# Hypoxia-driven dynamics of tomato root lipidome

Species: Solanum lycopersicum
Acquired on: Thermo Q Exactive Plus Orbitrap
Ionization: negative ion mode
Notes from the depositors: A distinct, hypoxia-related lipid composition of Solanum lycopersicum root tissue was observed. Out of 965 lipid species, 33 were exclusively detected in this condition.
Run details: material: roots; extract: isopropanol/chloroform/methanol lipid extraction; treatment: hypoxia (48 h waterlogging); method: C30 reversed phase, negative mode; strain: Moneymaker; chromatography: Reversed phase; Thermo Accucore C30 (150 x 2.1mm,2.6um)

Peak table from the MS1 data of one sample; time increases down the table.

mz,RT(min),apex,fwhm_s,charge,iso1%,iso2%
144.8648,5.18,6.9e4,6,-,-,-
158.9811,5.18,5.9e4,8,-,-,-
158.9675,5.18,5.7e4,11,-,-,-
117.9176,5.19,4.0e5,8,-,-,-
101.9226,5.19,1.0e5,61,-,-,-
102.9304,5.19,8.4e4,10,-,-,-
304.8983,5.23,1.5e5,55,-,-,-
144.9786,5.26,5.8e4,11,-,-,-
193.9304,5.26,6.5e4,17,-,-,-
257.9083,5.27,2.8e5,51,1,5,-
100.9244,5.27,2.6e5,3,-,-,-
335.9120,5.27,1.1e5,37,-,-,-
115.9153,5.27,8.5e4,12,-,-,-
144.9165,5.28,8.1e4,15,-,-,-
293.8696,5.29,7.6e4,45,1,25,-
101.9322,5.32,2.6e5,3,-,-,-
179.8913,5.33,8.3e4,44,-,-,-
371.8856,5.35,6.9e4,40,1,32,-
100.9244,5.37,3.2e5,6,-,-,-
417.8755,5.37,2.1e5,55,-,-,-
144.9166,5.37,8.5e4,6,-,-,-
115.9154,5.37,7.8e4,9,-,-,-
115.9151,5.37,7.7e4,7,-,-,-
112.9805,5.37,5.7e4,4,-,-,-
115.8790,5.38,6.1e4,15,-,-,-
144.8657,5.38,5.8e4,8,-,-,-
131.9143,5.40,2.7e5,12,-,-,-
100.9244,5.42,2.4e5,2,-,-,-
117.9349,5.44,5.0e5,6,-,-,-
146.9221,5.44,1.3e5,4,-,-,-
163.8962,5.45,5.6e4,40,-,-,-
101.9322,5.46,3.0e5,14,-,-,-
117.9176,5.47,3.6e5,15,-,-,-
144.9282,5.47,9.9e4,18,-,-,-
244.8484,5.47,9.9e4,44,-,-,-
418.8760,5.47,8.4e4,45,-,-,-
128.9272,5.47,6.4e4,28,-,-,-
144.9790,5.47,5.7e4,8,-,-,-
100.9244,5.49,2.8e5,6,-,-,-
134.9205,5.49,1.1e5,6,-,-,-
197.8557,5.49,5.5e4,55,-,-,-
144.9163,5.50,9.5e4,14,-,-,-
115.9152,5.50,9.1e4,7,-,-,-
112.9804,5.50,6.4e4,9,-,-,-
113.9248,5.54,4.7e5,3,-,-,-
117.9349,5.54,4.5e5,1,-,-,-
117.9176,5.54,3.0e5,3,-,-,-
117.9349,5.57,5.0e5,2,-,-,-
117.9176,5.58,3.0e5,2,-,-,-
100.9244,5.58,2.9e5,4,-,-,-
115.9153,5.58,8.7e4,10,-,-,-
134.8936,5.60,3.9e5,3,-,-,-
112.9802,5.60,6.4e4,9,-,-,-
117.9176,5.61,3.2e5,4,-,-,-
173.9252,5.61,2.7e5,53,-,-,-
115.8781,5.61,5.9e4,14,-,-,-
144.8647,5.61,5.7e4,9,-,-,-
134.9205,5.63,1.1e5,8,-,-,-
100.9244,5.65,3.0e5,5,1,9,-
131.9143,5.65,2.7e5,4,-,-,-
144.9166,5.65,9.4e4,11,-,-,-
115.9153,5.65,9.0e4,7,-,-,-
112.9803,5.65,7.2e4,6,-,-,-
438.1713,5.65,5.7e4,8,-,-,-
115.9609,5.65,5.5e4,10,-,-,-
112.9804,5.71,6.3e4,7,-,-,-
131.9143,5.73,2.5e5,4,-,-,-
100.9244,5.75,2.9e5,6,-,-,-
115.9152,5.75,9.0e4,11,-,-,-
112.9802,5.75,7.2e4,11,-,-,-
134.9205,5.78,1.3e5,7,-,-,-
144.9791,5.78,5.7e4,11,-,-,-
117.9176,5.79,3.4e5,7,-,-,-
213.9179,5.82,8.3e4,44,-,-,-
101.9226,5.82,9.6e4,89,-,-,-
144.9167,5.82,8.4e4,6,-,-,-
115.9154,5.82,7.9e4,12,-,-,-
101.9399,5.85,1.9e5,17,-,-,-
144.9801,5.85,5.6e4,3,-,-,-
116.9236,5.85,5.5e4,6,-,-,-
115.9153,5.89,8.2e4,10,-,-,-
144.9164,5.89,7.3e4,10,-,-,-
144.9174,5.89,6.0e4,5,-,-,-
112.9798,5.90,1.1e5,3,-,-,-
158.9672,5.93,9.3e4,5,-,-,-
158.9895,5.95,8.5e4,6,-,-,-
134.8933,5.96,3.6e5,5,-,-,-
113.0231,5.96,1.3e5,19,-,-,-
402.1607,5.96,6.0e4,3,-,-,-
159.0392,5.96,5.9e4,14,-,-,-
501.3137,5.96,7.3e4,15,-,-,-
112.9443,5.97,9.1e4,8,-,-,-
158.9080,5.97,6.0e4,10,-,-,-
468.1428,5.97,5.5e4,20,-,-,-
130.9276,5.99,1.6e5,2,-,-,-
158.9686,5.99,8.4e4,4,-,-,-
115.9158,5.99,7.6e4,10,-,-,-
100.9244,5.99,2.6e5,3,-,-,-
112.9800,5.99,1.3e5,8,-,-,-
115.9152,5.99,8.0e4,16,-,-,-
142.9277,6.00,4.7e5,8,-,-,-
112.9873,6.00,1.0e5,25,-,-,-
117.9349,6.02,4.9e5,9,-,-,-
145.0858,6.04,6.1e4,36,-,-,-
113.9248,6.05,5.1e5,8,-,-,-
112.9804,6.06,1.2e5,12,-,-,-
113.9874,6.09,4.1e5,14,-,-,-
485.3481,6.09,9.9e4,25,-,-,-
471.3113,6.10,6.4e4,7,-,-,-
112.9807,6.11,1.0e5,4,-,-,-
113.0243,6.11,6.6e4,15,-,-,-
134.8933,6.13,4.0e5,7,-,-,-
342.8548,6.13,1.4e5,58,-,-,-
112.9803,6.13,1.3e5,8,-,-,-
112.9453,6.13,1.0e5,14,-,-,-
398.1611,6.13,8.5e4,18,-,-,-
158.9096,6.13,6.8e4,11,-,-,-
158.9798,6.14,7.8e4,21,-,-,-
301.2382,6.15,8.3e4,9,1,23,-
294.9501,6.15,5.8e4,11,-,-,-
255.2327,6.16,1.0e5,11,-,-,-
353.1636,6.16,6.5e4,8,-,-,-
117.9176,6.16,2.8e5,4,-,-,-
401.1579,6.17,3.6e5,19,-,-,-
514.1327,6.17,2.3e5,18,1,49,-
248.9601,6.17,1.8e5,11,-,-,-
112.9799,6.17,1.3e5,4,-,-,-
114.9884,6.17,9.4e4,28,-,-,-
180.9722,6.17,7.1e4,25,-,-,-
146.9222,6.18,1.4e5,24,-,-,-
610.3901,6.18,7.7e4,6,-,-,-
113.9248,6.20,4.9e5,8,-,-,-
113.9875,6.20,4.4e5,26,-,-,-
117.9349,6.23,5.1e5,7,-,-,-
142.9277,6.25,5.2e5,4,1,3,-
134.8933,6.25,3.6e5,7,-,-,-
121.0280,6.25,1.7e5,85,-,-,-
147.9199,6.25,1.1e5,186,-,-,-
117.9176,6.26,3.1e5,8,-,-,-
131.9143,6.26,2.5e5,15,-,-,-
101.9399,6.26,1.3e5,16,-,-,-
112.9804,6.26,1.1e5,10,-,-,-
115.9150,6.26,7.8e4,10,-,-,-
100.9244,6.30,2.9e5,19,-,-,-
144.9162,6.30,8.9e4,9,-,-,-
500.3673,6.32,1.2e5,24,-,-,-
115.9599,6.36,5.8e4,19,-,-,-
117.9176,6.36,3.3e5,4,-,-,-
100.9244,6.36,2.8e5,2,-,-,-
131.9143,6.36,2.1e5,5,-,-,-
115.9157,6.36,5.9e4,5,-,-,-
142.9280,6.37,5.3e5,4,-,-,-
146.9221,6.37,1.4e5,7,-,-,-
115.9152,6.37,8.8e4,19,-,-,-
112.9443,6.37,7.9e4,8,-,-,-
190.9273,6.37,6.4e4,50,-,-,-
134.8935,6.39,3.1e5,2,-,-,-
112.9804,6.40,1.0e5,11,-,-,-
158.9675,6.41,6.9e4,8,-,-,-
381.1737,6.42,4.1e5,18,1,26,-
117.9176,6.42,3.4e5,5,-,-,-
540.1486,6.42,1.1e5,17,1,43,-
596.3930,6.42,8.7e4,9,-,-,-
281.2485,6.42,7.9e4,8,-,-,-
248.9601,6.43,8.6e4,8,-,-,-
112.9802,6.45,1.1e5,14,-,-,-
158.9678,6.45,6.1e4,18,-,-,-
113.9248,6.48,5.1e5,5,-,-,-
100.9244,6.48,3.0e5,8,-,-,-
117.9176,6.50,3.1e5,2,-,-,-
213.9179,6.53,5.8e4,14,-,-,-
100.9245,6.56,2.8e5,4,-,-,-
144.9164,6.56,8.4e4,26,-,-,-
179.8913,6.56,6.0e4,16,-,-,-
101.9399,6.56,1.3e5,16,-,-,-
134.8933,6.59,4.8e5,5,-,-,-
197.8557,6.59,5.5e4,15,-,-,-
499.3639,6.60,3.7e5,24,-,-,-
117.9176,6.60,3.4e5,6,-,-,-
101.9322,6.60,3.3e5,104,-,-,-
131.9143,6.60,2.5e5,23,-,-,-
173.9252,6.60,1.9e5,19,-,-,-
304.8983,6.60,1.1e5,44,-,-,-
115.9151,6.60,8.2e4,13,-,-,-
100.9244,6.61,3.2e5,4,-,-,-
508.3404,6.61,2.4e5,9,-,-,-
257.9083,6.61,2.0e5,17,-,-,-
119.9229,6.61,7.1e4,104,-,-,-
335.9120,6.62,6.2e4,17,1,35,-
144.9167,6.63,8.3e4,24,-,-,-
117.9176,6.64,3.3e5,4,-,-,-
509.3439,6.64,7.1e4,10,-,-,-
244.8484,6.68,7.6e4,17,-,-,-
301.9038,6.68,5.9e4,20,-,-,-
142.9277,6.69,5.3e5,4,-,-,-
115.9597,6.71,6.4e4,4,-,-,-
113.9875,6.73,3.4e5,12,-,-,-
112.9799,6.73,1.1e5,4,-,-,-
115.9153,6.73,8.7e4,10,-,-,-
112.9445,6.74,9.4e4,7,-,-,-
158.9672,6.74,8.2e4,7,-,-,-
158.9894,6.76,9.4e4,6,-,-,-
134.8933,6.77,4.6e5,14,-,-,-
112.9802,6.77,1.3e5,13,-,-,-
115.9153,6.77,8.0e4,11,-,-,-
117.9176,6.78,3.7e5,14,-,-,-
415.1738,6.78,1.4e5,17,-,-,-
158.9812,6.78,8.9e4,21,-,-,-
158.9678,6.78,7.5e4,9,-,-,-
148.9378,6.78,5.8e4,27,-,-,-
100.9244,6.81,2.7e5,8,-,-,-
131.9143,6.81,2.4e5,21,-,-,-
146.9221,6.83,1.3e5,8,-,-,-
129.0543,6.83,1.1e5,164,-,-,-
115.9152,6.83,8.4e4,14,-,-,-
144.9170,6.83,8.1e4,18,-,-,-
113.9248,6.87,4.9e5,4,-,-,-
158.9674,6.87,7.3e4,4,-,-,-
112.9450,6.92,8.6e4,8,-,-,-
414.1713,6.94,4.9e5,18,-,-,-
117.9176,6.94,3.0e5,2,-,-,-
142.9277,6.94,4.9e5,4,-,-,-
134.8933,6.94,4.6e5,6,-,-,-
309.2070,6.94,1.1e5,8,1,25,-
248.9601,6.94,9.5e4,18,-,-,-
528.1484,6.94,6.4e4,18,-,-,-
465.3040,6.94,5.7e4,10,1,37,-
113.9875,6.95,4.3e5,18,-,-,-
369.1735,6.95,3.0e5,17,1,22,-
425.3060,6.95,6.9e4,8,1,38,-
112.9453,6.99,1.0e5,6,-,-,-
142.9277,7.00,5.1e5,2,-,-,-
117.9176,7.00,3.2e5,6,-,-,-
112.9804,7.00,1.2e5,16,-,-,-
118.9350,7.00,1.1e5,137,-,-,-
115.9151,7.00,8.2e4,14,-,-,-
158.9678,7.00,8.0e4,8,-,-,-
113.0241,7.00,7.1e4,8,-,-,-
115.8783,7.00,6.1e4,18,-,-,-
134.8933,7.01,4.6e5,8,-,-,-
144.9164,7.01,7.7e4,19,-,-,-
115.9158,7.02,8.6e4,8,-,-,-
112.9809,7.04,1.1e5,2,-,-,-
144.9171,7.04,9.4e4,15,-,-,-
117.9176,7.07,2.9e5,5,-,-,-
100.9244,7.07,2.7e5,15,-,-,-
134.8935,7.08,3.4e5,2,-,-,-
113.9248,7.10,4.4e5,3,-,-,-
112.9804,7.12,8.7e4,5,-,-,-
117.9176,7.15,3.0e5,2,-,-,-
113.9248,7.16,5.1e5,3,-,-,-
118.9228,7.16,4.7e5,12,-,-,-
100.9244,7.16,2.8e5,9,-,-,-
131.9143,7.16,2.2e5,3,-,-,-
561.3792,7.16,1.7e5,8,-,-,-
605.4057,7.17,2.1e5,8,1,42,9
562.3826,7.18,6.0e4,7,-,-,-
134.8935,7.19,3.5e5,3,-,-,-
113.9248,7.21,5.0e5,5,-,-,-
156.9799,7.21,3.5e5,16,-,-,-
440.1869,7.21,1.1e5,7,1,27,-
144.9164,7.21,8.0e4,8,-,-,-
117.9236,7.21,7.9e4,3,-,-,-
244.8484,7.21,6.1e4,42,-,-,-
395.1890,7.21,5.6e4,7,-,-,-
117.9349,7.24,5.1e5,3,-,-,-
301.9038,7.24,5.7e4,38,-,-,-
112.9802,7.24,8.7e4,9,-,-,-
112.9808,7.24,7.7e4,5,-,-,-
176.9123,7.26,2.3e5,2,-,-,-
115.9153,7.29,7.3e4,9,-,-,-
117.9176,7.30,3.3e5,10,-,-,-
112.9802,7.30,8.4e4,7,-,-,-
206.9720,7.30,6.1e4,75,-,-,-
113.0237,7.30,6.0e4,3,-,-,-
417.8756,7.32,1.4e5,34,-,-,-
335.9121,7.32,6.7e4,23,1,32,-
100.9244,7.33,3.2e5,5,-,-,-
131.9143,7.33,2.6e5,13,-,-,-
101.9226,7.33,9.4e4,54,-,-,-
134.9205,7.37,1.2e5,9,-,-,-
144.9797,7.37,5.6e4,9,-,-,-
156.9799,7.38,3.2e5,2,-,-,-
100.9244,7.38,2.7e5,3,-,-,-
605.4058,7.38,2.1e5,19,1,35,-
117.9237,7.38,9.9e4,11,-,-,-
113.0230,7.38,8.9e4,11,-,-,-
117.9176,7.39,3.5e5,3,-,-,-
115.9149,7.40,8.3e4,7,-,-,-
117.9176,7.43,3.3e5,2,-,-,-
100.9244,7.44,3.1e5,6,-,-,-
115.8780,7.45,6.5e4,5,-,-,-
117.9176,7.46,3.4e5,2,-,-,-
610.4084,7.46,7.1e4,8,-,-,-
115.9152,7.47,8.3e4,8,-,-,-
118.9313,7.47,6.3e4,35,-,-,-
149.9356,7.48,4.7e5,30,-,-,-
173.9252,7.48,2.0e5,64,-,-,-
118.9227,7.51,5.3e5,26,-,-,-
117.9176,7.51,3.7e5,7,-,-,-
130.9276,7.51,2.3e5,92,-,-,-
102.9304,7.51,9.0e4,23,-,-,-
101.9322,7.52,3.4e5,71,-,-,-
115.9152,7.52,8.7e4,8,-,-,-
115.9596,7.52,6.9e4,5,-,-,-
115.8792,7.54,6.2e4,5,-,-,-
112.9457,7.54,5.8e4,7,-,-,-
131.9143,7.56,2.6e5,6,-,-,-
117.9237,7.56,1.3e5,15,-,-,-
112.9802,7.56,8.6e4,16,-,-,-
144.9163,7.56,8.4e4,23,-,-,-
156.9799,7.57,4.4e5,19,-,-,-
158.9674,7.57,6.1e4,16,-,-,-
144.9793,7.58,6.2e4,12,-,-,-
114.9326,7.59,3.4e5,154,-,-,-
130.9276,7.59,2.4e5,6,-,-,-
112.9806,7.59,9.5e4,15,-,-,-
144.9170,7.59,8.7e4,20,1,19,-
100.9244,7.60,2.9e5,6,-,-,-
655.4426,7.60,1.6e5,6,1,37,11
101.9399,7.60,1.3e5,92,-,-,-
144.9281,7.60,9.0e4,128,-,-,-
158.9679,7.62,5.8e4,19,-,-,-
112.9444,7.63,6.6e4,12,-,-,-
157.0495,7.63,6.4e4,72,-,-,-
115.8780,7.64,6.2e4,10,-,-,-
792.4817,7.65,1.9e5,11,1,47,16
117.9176,7.66,3.2e5,5,-,-,-
112.9802,7.66,1.0e5,9,-,-,-
213.9178,7.66,5.9e4,31,-,-,-
580.3618,7.67,1.6e5,11,-,-,-
113.0231,7.67,9.8e4,9,-,-,-
162.0185,7.67,6.2e4,83,-,-,-
130.9276,7.68,2.0e5,4,-,-,-
522.3563,7.69,2.2e5,10,-,-,-
523.3597,7.72,8.2e4,6,-,-,-
449.3636,7.72,6.4e4,9,1,31,-
100.9245,7.74,2.7e5,10,-,-,-
130.9276,7.74,2.1e5,25,-,-,-
160.9343,7.74,1.2e5,78,-,-,-
210.9157,7.74,1.0e5,107,-,-,-
117.9237,7.74,9.9e4,10,-,-,-
158.9675,7.74,5.5e4,12,-,-,-
134.8933,7.75,4.0e5,9,-,-,-
156.9799,7.75,3.9e5,16,-,-,-
117.9177,7.75,3.4e5,6,-,-,-
146.9206,7.75,3.1e5,73,1,8,-
131.9143,7.75,2.5e5,13,-,-,-
112.9804,7.75,9.9e4,9,-,-,-
144.9166,7.75,8.5e4,10,-,-,-
102.9304,7.75,8.4e4,7,-,-,-
144.9172,7.77,7.5e4,4,-,-,-
128.9272,7.77,6.4e4,45,-,-,-
734.4769,7.77,6.1e4,6,1,53,-
113.9248,7.79,5.1e5,2,-,-,-
112.9803,7.81,9.3e4,9,-,-,-
144.9163,7.81,7.6e4,11,-,-,-
334.8545,7.81,6.1e4,58,-,-,-
923.5055,7.82,5.6e4,9,-,-,-
112.9456,7.84,7.3e4,11,-,-,-
112.9802,7.85,9.2e4,8,-,-,-
744.4823,7.85,5.4e4,5,1,46,-
840.5391,7.86,8.6e4,16,1,49,-
144.9173,7.86,7.2e4,4,-,-,-
113.9875,7.87,2.9e5,52,-,-,-
118.9228,7.90,4.5e5,25,-,-,-
100.9244,7.92,2.5e5,2,-,-,-
102.9304,7.92,6.9e4,11,-,-,-
117.9176,7.93,3.1e5,2,-,-,-
115.9151,7.93,7.8e4,12,-,-,-
127.0387,7.93,6.2e4,8,-,-,-
112.9804,7.94,9.7e4,11,-,-,-
704.4292,7.95,1.2e5,8,1,56,16
327.2904,7.95,1.2e5,8,-,-,-
112.9447,7.95,7.7e4,3,-,-,-
115.8786,7.95,5.5e4,15,-,-,-
117.9176,7.96,3.1e5,10,-,-,-
115.9606,7.97,5.7e4,4,-,-,-
113.9248,8.01,5.2e5,2,-,-,-
156.9799,8.01,3.9e5,3,-,-,-
131.9143,8.01,2.3e5,24,-,-,-
117.9237,8.01,1.0e5,33,-,-,-
669.4582,8.02,3.0e5,6,1,39,10
115.9153,8.02,7.2e4,15,-,-,-
144.9165,8.02,6.9e4,12,-,-,-
112.9802,8.03,1.1e5,7,-,-,-
115.9595,8.03,5.5e4,12,-,-,-
113.0240,8.06,9.8e4,8,-,-,-
144.9168,8.09,6.3e4,5,-,-,-
158.9895,8.12,7.9e4,5,-,-,-
112.9802,8.13,1.3e5,12,-,-,-
399.3477,8.13,6.8e4,9,1,31,-
113.9875,8.14,4.3e5,20,-,-,-
149.9356,8.15,4.4e5,72,1,4,-
134.8933,8.15,3.8e5,7,-,-,-
158.9895,8.17,8.2e4,4,-,-,-
542.1642,8.17,7.6e4,7,1,47,-
112.9455,8.18,9.4e4,9,-,-,-
384.1916,8.18,5.9e4,13,-,-,-
130.9276,8.18,1.8e5,7,-,-,-
